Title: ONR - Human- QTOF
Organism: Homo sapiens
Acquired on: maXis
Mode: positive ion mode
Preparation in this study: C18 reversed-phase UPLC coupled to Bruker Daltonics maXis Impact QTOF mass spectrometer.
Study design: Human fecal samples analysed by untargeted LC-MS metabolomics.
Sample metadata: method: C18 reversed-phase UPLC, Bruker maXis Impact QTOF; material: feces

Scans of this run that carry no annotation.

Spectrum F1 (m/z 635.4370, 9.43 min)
(635.432,100)
(633.438,66)
(447.320,20)
(283.267,16)
(632.416,13)
(311.296,12)
(633.924,6)
(263.163,6)
(95.088,5)
(193.084,5)
(445.281,5)
(269.133,4)
(543.408,4)
(632.490,4)
(147.119,4)
(351.182,4)
(448.333,4)

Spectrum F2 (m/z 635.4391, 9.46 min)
(635.443,100)
(633.433,86)
(632.453,18)
(447.322,14)
(283.265,13)
(311.294,10)
(448.325,8)
(493.357,7)
(617.410,5)
(391.247,5)
(143.086,4)
(159.115,4)
(575.404,4)
(287.162,4)
(618.436,4)
(309.163,4)

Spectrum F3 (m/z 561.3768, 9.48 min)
(561.379,100)
(282.279,36)
(310.311,31)
(559.396,23)
(249.111,18)
(263.161,17)
(319.225,11)
(387.254,9)
(305.137,8)
(309.326,7)
(299.304,7)
(283.284,6)
(320.229,6)
(264.267,5)
(311.315,5)
(123.080,4)
(327.338,4)
(281.293,4)
(559.132,4)
(505.349,3)
(559.526,3)
(391.254,3)

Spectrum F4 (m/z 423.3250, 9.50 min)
(423.325,100)
(321.144,6)
(421.218,5)
(237.106,3)
(105.071,3)
(221.114,3)
(253.139,3)

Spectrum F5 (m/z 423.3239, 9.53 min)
(423.324,100)
(184.892,8)
(421.224,8)
(90.976,5)
(161.133,5)
(146.980,4)
(121.064,4)
(291.167,4)
(321.148,4)
(123.045,4)
(237.111,4)

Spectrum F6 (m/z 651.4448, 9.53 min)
(651.446,100)
(649.431,64)
(648.461,11)
(395.207,8)
(620.408,8)
(533.388,7)
(477.358,6)
(209.117,5)
(491.336,5)
(109.102,5)
(649.358,5)
(147.118,4)
(181.085,4)
(442.343,4)
(123.078,4)
(145.100,4)
(335.186,4)
(107.086,4)
(365.189,3)
(631.416,3)
(269.135,3)
(633.439,3)

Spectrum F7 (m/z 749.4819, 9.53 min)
(749.483,100)
(747.487,41)
(746.477,30)
(746.977,17)
(561.373,9)
(387.252,8)
(715.430,8)
(267.122,6)
(249.109,5)
(562.383,5)
(133.098,4)
(171.105,4)
(423.326,4)
(237.112,4)
(505.342,4)
(191.104,4)
(465.209,4)
(227.140,4)
(197.085,3)
(449.284,3)
(125.101,3)
(523.391,3)

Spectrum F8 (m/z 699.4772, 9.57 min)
(699.476,100)
(401.229,16)
(696.468,16)
(697.484,10)
(227.128,5)
(402.236,5)
(207.101,3)
(695.460,3)
(211.098,3)
(139.078,3)
(311.295,3)
(439.220,3)
(399.205,2)
(223.131,2)
(191.106,2)
(409.264,2)
(123.043,2)
(135.084,2)
(277.147,2)
(413.219,2)

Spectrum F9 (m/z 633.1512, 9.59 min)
(633.150,100)
(631.446,12)
(223.064,5)
(357.069,5)
(630.464,3)
(573.378,3)
(287.007,3)
(358.069,3)
(377.192,3)
(349.167,2)
(355.076,2)
(285.013,2)
(167.107,2)
(335.219,2)
(299.060,2)
(373.100,2)
(283.262,2)
(302.063,2)
(307.188,2)
(73.046,2)
(237.110,2)
(311.294,2)

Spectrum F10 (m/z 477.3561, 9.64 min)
(477.356,100)
(475.339,9)
(219.100,7)
(123.042,6)
(184.888,4)
(235.094,3)
(475.225,3)
(167.070,2)

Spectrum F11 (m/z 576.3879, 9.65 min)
(576.390,100)
(573.381,55)
(574.376,25)
(233.079,13)
(317.173,12)
(449.326,11)
(574.322,9)
(321.168,8)
(289.104,8)
(139.073,7)
(263.163,7)
(123.042,7)
(184.890,7)
(477.349,6)
(421.338,6)

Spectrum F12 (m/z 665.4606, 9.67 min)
(665.461,100)
(663.476,33)
(311.296,11)
(409.222,9)
(477.359,9)
(662.461,8)
(211.095,7)
(478.354,6)
(410.221,5)
(505.361,4)
(227.129,4)
(599.430,4)
(125.099,3)
(171.102,3)
(511.397,3)
(607.410,2)
(455.373,2)
(600.445,2)
(662.389,2)
(212.100,2)
(351.181,2)
(483.367,2)

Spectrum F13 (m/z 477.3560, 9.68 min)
(477.356,100)
(475.334,10)
(184.893,4)
(417.377,4)

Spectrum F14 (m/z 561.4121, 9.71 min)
(282.279,100)
(310.313,72)
(561.413,47)
(263.162,44)
(327.339,18)
(299.306,17)
(559.416,15)
(309.329,14)
(321.242,11)
(281.298,9)
(559.130,9)
(559.367,9)
(184.887,7)
(264.269,7)
(137.095,7)
(559.512,6)
(559.315,5)
(264.172,5)
(165.051,4)

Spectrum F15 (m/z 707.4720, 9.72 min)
(707.468,100)
(705.482,48)
(704.468,22)
(451.233,10)
(705.387,7)
(703.957,7)
(703.483,6)
(621.446,6)
(207.098,5)
(704.551,5)
(704.643,5)
(225.112,5)
(184.888,5)
(519.362,5)
(505.356,5)
(211.097,5)
(263.123,5)
(705.948,4)

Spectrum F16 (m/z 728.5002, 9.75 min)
(728.499,100)
(725.464,7)
(724.968,6)
(725.518,5)
(726.516,4)
(169.088,3)
(269.098,3)
(587.439,3)
(401.238,3)
(281.143,3)
(109.104,3)
(221.126,3)
(237.111,3)
(685.437,3)
(725.401,2)
(725.675,2)
(184.893,2)
(585.373,2)
(725.835,2)
(207.103,2)
(447.229,2)
(267.120,2)

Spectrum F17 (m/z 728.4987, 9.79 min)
(728.496,100)
(725.505,9)
(227.128,7)
(401.231,7)
(726.508,5)
(686.437,4)
(341.306,4)
(685.438,4)
(427.236,3)
(197.080,3)
(511.405,3)
(171.105,3)
(189.115,3)
(399.236,3)
(251.128,3)
(228.128,3)
(445.242,3)
(337.103,3)
(621.410,2)
(726.426,2)
(669.339,2)
(167.107,2)

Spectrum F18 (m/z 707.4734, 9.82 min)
(707.472,100)
(705.486,45)
(519.369,12)
(227.127,9)
(704.529,9)
(704.478,8)
(267.126,6)
(437.225,6)
(263.163,6)
(520.369,6)
(323.145,6)
(195.103,5)
(623.473,5)
(319.234,5)
(153.092,4)
(405.229,4)
(413.382,4)
(117.093,4)
(179.067,4)
(659.492,4)

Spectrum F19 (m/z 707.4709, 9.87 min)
(707.472,100)
(705.474,15)
(533.380,7)
(519.368,6)
(423.200,6)
(227.128,5)
(704.478,4)
(520.368,3)
(453.248,3)
(211.092,3)
(197.079,2)
(497.382,2)
(521.387,2)
(209.117,2)
(308.290,2)
(209.080,2)
(181.128,2)
(123.044,1)
(691.469,1)
(237.153,1)
(189.114,1)
(249.119,1)

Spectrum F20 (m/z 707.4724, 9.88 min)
(707.474,100)
(705.478,18)
(423.200,9)
(519.365,8)
(533.379,7)
(227.130,6)
(704.475,5)
(534.384,4)
(197.080,4)
(213.112,2)
(211.097,2)
(184.889,2)
(587.400,2)
(424.205,2)
(171.102,2)
(705.363,2)
(165.090,2)
(149.097,2)
(253.139,2)
(83.086,2)
(267.118,1)
(251.128,1)

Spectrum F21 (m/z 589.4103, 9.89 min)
(589.410,100)
(587.552,67)
(333.172,10)
(587.390,9)
(587.451,6)
(558.021,5)
(263.167,4)
(533.389,3)
(291.162,3)
(573.422,3)
(335.215,3)
(137.096,3)
(281.135,2)
(249.109,2)
(121.101,2)
(151.069,2)
(409.339,2)
(109.100,2)
(347.262,2)

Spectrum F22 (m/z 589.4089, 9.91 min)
(589.411,100)
(587.549,75)
(587.392,15)
(333.168,13)
(587.432,10)
(558.017,8)
(263.163,6)
(184.890,6)
(347.257,5)
(249.112,5)
(111.081,5)
(335.184,4)
(123.041,3)
(533.377,3)
(149.093,3)
(586.492,3)
(363.279,3)
(181.082,2)

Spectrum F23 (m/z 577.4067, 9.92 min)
(577.406,100)
(575.403,29)
(575.511,16)
(263.164,5)
(574.426,4)
(95.084,4)
(271.122,4)
(265.143,4)
(575.286,3)
(515.386,3)

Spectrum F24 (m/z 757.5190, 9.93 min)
(757.517,100)
(755.500,9)
(227.127,5)
(511.403,4)
(255.059,4)
(754.512,4)
(197.080,4)
(181.086,3)
(453.255,3)
(533.379,3)
(121.101,3)
(228.135,3)
(437.220,3)
(163.112,3)
(139.114,2)
(211.095,2)
(627.421,2)
(454.250,2)

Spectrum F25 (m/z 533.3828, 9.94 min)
(533.383,100)
(531.378,4)
(249.113,3)
(282.281,1)
(184.890,1)
(461.365,1)
(250.110,1)
(219.096,1)

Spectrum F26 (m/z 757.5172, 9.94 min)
(757.520,100)
(227.127,6)
(755.501,5)
(533.382,4)
(755.427,4)
(754.504,3)
(511.395,3)
(389.251,3)
(123.041,3)
(453.248,3)
(181.127,2)
(179.107,2)
(567.421,2)
(489.370,2)
(737.512,2)
(471.259,2)
(295.152,2)
(209.119,2)
(491.332,2)
(251.139,2)
(753.969,2)

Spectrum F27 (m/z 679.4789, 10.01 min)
(677.465,100)
(679.476,96)
(676.459,15)
(421.226,9)
(677.353,7)
(429.267,6)
(97.099,6)
(279.160,5)
(105.072,5)
(396.209,5)
(395.213,5)
(505.363,5)
(169.089,4)
(282.277,4)
(205.084,4)
(537.410,4)

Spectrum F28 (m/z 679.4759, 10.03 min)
(677.462,100)
(679.480,71)
(676.464,18)
(415.278,7)
(533.383,6)
(523.363,6)
(165.088,6)
(109.105,5)
(421.230,5)
(125.097,4)
(189.112,4)
(227.131,4)
(235.176,4)
(282.285,4)
(408.237,4)

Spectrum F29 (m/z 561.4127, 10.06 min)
(561.413,100)
(282.279,38)
(310.314,28)
(559.411,27)
(559.520,16)
(184.892,12)
(123.044,10)
(327.339,8)
(299.303,7)
(281.296,7)
(559.127,6)
(303.156,6)
(265.111,6)
(264.263,5)
(558.452,5)
(135.081,5)
(209.081,5)
(302.141,5)
(477.374,5)

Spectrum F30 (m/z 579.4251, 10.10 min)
(579.425,100)
(577.408,69)
(211.096,16)
(576.419,13)
(576.535,5)
(209.079,5)
(295.152,5)
(282.289,4)
(193.084,4)
(167.110,3)
(184.886,3)
(121.067,3)
(235.136,3)
(179.069,3)
(267.120,3)
(369.334,3)
(249.111,3)

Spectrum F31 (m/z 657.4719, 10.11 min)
(657.471,100)
(411.367,13)
(211.093,9)
(655.450,9)
(401.226,4)
(601.407,4)
(227.132,3)
(197.082,3)
(137.060,3)
(655.383,3)
(347.211,3)
(213.111,3)
(469.359,3)
(467.378,2)
(409.353,2)

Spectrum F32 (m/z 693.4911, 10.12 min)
(693.492,100)
(552.536,31)
(691.475,21)
(553.537,9)
(409.225,9)
(690.465,8)
(533.387,5)
(211.094,4)
(550.523,4)
(506.395,4)
(387.243,4)
(171.103,3)
(311.300,3)
(505.392,3)
(410.229,2)
(551.530,2)
(209.080,2)
(165.092,2)
(477.353,2)
(601.439,2)
(184.889,2)
(125.093,2)

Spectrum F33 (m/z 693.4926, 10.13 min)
(693.493,100)
(552.535,29)
(691.489,19)
(409.220,9)
(533.379,8)
(553.542,7)
(690.508,7)
(690.466,5)
(505.394,5)
(211.093,5)
(326.306,4)
(483.403,3)
(410.224,3)
(123.041,3)
(550.516,2)
(125.097,2)
(183.099,2)
(511.391,2)
(265.102,2)
(125.061,2)
(351.211,2)
(554.549,2)

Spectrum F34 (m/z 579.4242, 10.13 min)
(579.424,100)
(577.408,62)
(576.418,8)
(409.344,4)
(211.093,4)
(323.178,3)
(109.101,2)
(111.081,2)
(123.120,2)

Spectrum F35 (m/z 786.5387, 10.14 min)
(786.539,100)
(783.532,5)
(783.585,3)
(477.350,3)
(784.491,2)
(329.159,2)
(227.131,2)
(331.219,2)
(618.453,2)
(505.335,2)
(193.093,2)
(617.439,2)
(783.184,1)
(251.126,1)
(784.567,1)

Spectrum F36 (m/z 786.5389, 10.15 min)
(786.539,100)
(783.542,5)
(477.353,3)
(284.815,2)
(784.556,2)
(485.282,2)
(784.511,2)
(135.079,2)
(184.074,1)
(783.489,1)
(446.715,1)
(197.077,1)
(267.119,1)
(147.080,1)
(123.080,1)
(95.047,1)
(784.628,1)
(783.446,1)

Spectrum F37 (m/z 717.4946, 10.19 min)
(717.491,100)
(715.473,35)
(714.466,8)
(561.408,7)
(307.153,7)
(433.230,6)
(333.171,6)
(181.083,6)
(153.092,5)
(631.464,5)
(309.167,5)
(279.155,4)
(517.388,4)
(237.114,4)
(411.360,4)
(619.477,4)
(151.077,4)
(205.124,4)

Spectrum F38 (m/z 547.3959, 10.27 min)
(547.397,100)
(298.347,23)
(545.411,17)
(545.373,13)
(265.141,10)
(544.413,4)
(249.115,4)
(137.057,3)
(296.264,3)

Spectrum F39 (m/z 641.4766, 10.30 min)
(641.476,100)
(211.095,33)
(639.459,25)
(283.267,21)
(311.300,9)
(284.268,9)
(638.458,8)
(361.195,7)
(639.410,6)
(284.815,5)
(411.363,5)
(312.298,5)
(195.106,5)
(638.600,5)
(639.605,5)
(153.053,5)
(95.049,4)
(305.138,4)
(485.367,4)
(341.304,4)

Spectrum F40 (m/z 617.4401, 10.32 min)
(617.440,100)
(540.008,95)
(477.992,31)
(558.017,30)
(393.972,27)
(333.169,27)
(475.993,18)
(455.990,18)
(615.423,14)
(331.955,13)
(415.974,12)
(413.978,11)
(289.945,7)
(457.979,7)
(351.962,7)
(334.171,5)
(331.151,5)
(541.011,5)
(290.931,5)
(371.970,4)
(333.949,4)
(349.967,4)

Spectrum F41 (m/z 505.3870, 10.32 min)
(505.386,100)
(184.888,3)
(503.402,3)
(503.326,3)
(284.814,2)
(502.384,2)

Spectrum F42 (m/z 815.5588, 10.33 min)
(815.561,100)
(813.512,4)
(813.595,4)
(645.481,3)
(649.466,2)
(812.535,2)
(167.108,2)

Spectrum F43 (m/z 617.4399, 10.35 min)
(617.441,100)
(540.007,65)
(558.017,22)
(477.991,21)
(333.167,13)
(455.990,13)
(615.423,12)
(393.971,11)
(475.991,11)
(331.954,7)
(415.974,7)
(413.981,6)
(331.152,6)
(351.965,5)
(290.928,4)
(353.952,4)
(289.942,3)
(541.008,3)
(269.938,3)
(204.976,3)
(349.965,3)
(373.961,3)

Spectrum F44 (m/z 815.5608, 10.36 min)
(815.561,100)
(813.586,3)
(813.513,2)
(561.400,2)
(645.467,1)
(634.583,1)
(813.443,1)
(649.479,1)

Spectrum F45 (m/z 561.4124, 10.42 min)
(561.413,100)
(310.312,10)
(559.407,9)
(282.281,7)
(559.515,7)
(123.041,3)
(559.329,2)
(249.112,2)
(162.905,2)
(279.157,2)

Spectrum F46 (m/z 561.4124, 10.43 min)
(561.414,100)
(559.397,7)
(559.514,5)
(310.317,5)
(282.283,3)
(559.464,2)
(195.098,2)
(237.110,2)
(249.112,2)
(309.335,1)
(123.042,1)
(558.388,1)
(237.143,1)
(281.294,1)

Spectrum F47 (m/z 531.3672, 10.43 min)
(531.367,100)
(529.415,6)
(529.377,5)
(223.133,5)
(375.284,4)
(80.948,3)
(197.081,3)

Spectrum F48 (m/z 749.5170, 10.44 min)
(749.518,100)
(747.511,21)
(561.419,8)
(746.520,7)
(437.215,7)
(211.094,6)
(562.411,5)
(237.112,4)
(745.862,4)
(227.129,3)
(279.153,3)
(539.435,3)
(179.067,2)
(705.482,2)
(448.277,2)
(438.206,2)
(746.403,2)

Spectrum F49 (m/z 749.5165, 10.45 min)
(749.519,100)
(747.506,16)
(747.526,16)
(561.412,12)
(437.215,10)
(211.097,7)
(746.536,7)
(562.426,6)
(745.515,3)
(629.418,3)
(80.948,3)
(189.117,3)
(747.410,3)
(227.122,2)
(746.171,2)
(125.096,2)
(267.084,2)
(579.425,2)
(685.464,2)

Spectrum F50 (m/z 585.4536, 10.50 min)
(411.362,100)
(412.367,40)
(317.172,11)
(413.368,5)
(397.350,4)
(301.146,4)
(585.451,3)
(558.016,3)
(107.052,2)
(123.041,2)
(81.070,2)
(582.445,2)
(303.159,2)

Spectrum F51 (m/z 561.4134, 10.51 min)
(561.413,100)
(559.395,4)
(559.517,3)
(275.125,3)
(282.280,2)
(559.459,2)
(310.313,2)
(123.040,1)
(181.082,1)
(327.337,1)
(191.070,1)
(80.949,1)
(277.153,1)
(559.304,1)
(279.155,1)
(281.290,1)
(249.113,1)
(558.424,1)
(308.296,1)

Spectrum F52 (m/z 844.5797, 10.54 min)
(844.579,100)
(841.529,3)
(841.628,3)
(841.574,3)
(227.129,2)
(677.481,2)
(137.058,2)
(323.147,2)
(282.828,2)

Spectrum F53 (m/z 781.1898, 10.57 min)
(781.188,100)
(355.070,12)
(357.069,9)
(356.068,7)
(371.103,4)
(430.093,4)
(779.564,4)
(777.557,4)
(299.060,3)
(360.033,3)
(223.064,3)
(778.555,3)
(224.066,3)
(431.087,3)
(300.064,3)
(281.053,3)
(359.028,2)
(225.047,2)
(285.009,2)
(301.060,2)
(358.069,2)
(341.017,2)

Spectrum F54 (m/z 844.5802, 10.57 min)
(844.582,100)
(677.473,3)
(783.194,2)
(841.564,2)
(841.620,2)
(284.817,2)
(123.045,1)
(841.515,1)
(107.967,1)
(841.714,1)
(197.079,1)
(115.076,1)
(163.110,1)
(678.482,1)
(175.133,1)
(223.096,1)
(782.197,1)

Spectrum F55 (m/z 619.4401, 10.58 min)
(540.008,100)
(477.991,43)
(558.019,29)
(393.973,23)
(475.995,21)
(455.990,17)
(619.440,16)
(413.978,14)
(415.973,12)
(617.440,11)
(331.954,8)
(541.010,8)
(351.962,7)
(289.943,5)
(457.985,5)
(353.956,5)
(269.938,4)
(209.079,4)
(373.967,4)
(291.944,3)
(290.928,3)
(287.950,3)

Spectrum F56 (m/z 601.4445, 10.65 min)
(411.364,100)
(317.173,96)
(412.367,31)
(601.444,24)
(318.178,20)
(599.431,6)
(315.157,5)
(413.372,4)
(319.181,3)

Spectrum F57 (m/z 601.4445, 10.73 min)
(317.173,100)
(411.363,88)
(601.445,29)
(412.367,22)
(318.175,14)
(315.158,9)
(599.426,7)
(413.369,5)
(319.184,3)
(316.161,2)

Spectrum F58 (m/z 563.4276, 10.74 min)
(563.428,100)
(561.407,29)
(310.316,17)
(282.282,14)
(276.165,13)
(275.162,10)
(311.310,5)
(561.465,5)
(560.435,5)
(561.331,5)
(299.306,5)
(123.044,4)
(283.277,4)
(309.331,4)
(560.530,3)
(327.343,3)
(281.296,3)
(209.083,3)
(111.082,2)
(80.950,2)

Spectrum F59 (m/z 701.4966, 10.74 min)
(701.497,100)
(417.225,18)
(699.477,16)
(415.213,4)
(235.093,4)
(698.474,3)
(137.058,3)
(223.095,3)
(418.230,3)
(385.181,3)
(643.431,2)
(211.091,2)
(235.130,2)

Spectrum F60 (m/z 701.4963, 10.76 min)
(701.495,100)
(417.223,20)
(699.479,19)
(418.237,9)
(415.211,7)
(355.072,6)
(699.540,5)
(181.086,4)
(211.095,4)
(123.042,3)
(197.081,3)
(193.085,3)
(535.277,3)
(223.095,3)
(699.313,3)
(299.066,3)
(643.421,3)

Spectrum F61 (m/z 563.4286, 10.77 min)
(563.429,100)
(561.403,11)
(310.311,8)
(282.278,6)
(281.295,3)
(309.328,3)
(299.303,2)
(275.162,2)
(276.161,2)
(327.339,2)
(279.156,2)
(560.424,2)
(560.525,2)
(80.947,2)
(211.098,2)
(181.085,1)
(193.087,1)
(135.118,1)
(179.072,1)
(123.041,1)

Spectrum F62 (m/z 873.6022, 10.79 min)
(873.602,100)
(871.621,3)
(321.239,2)
(175.133,2)
(871.535,2)
(870.624,2)

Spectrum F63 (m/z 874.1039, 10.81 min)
(874.104,100)
(872.602,6)
(209.078,2)
(505.344,2)
(237.112,1)
(447.287,1)
(871.615,1)
(123.041,1)
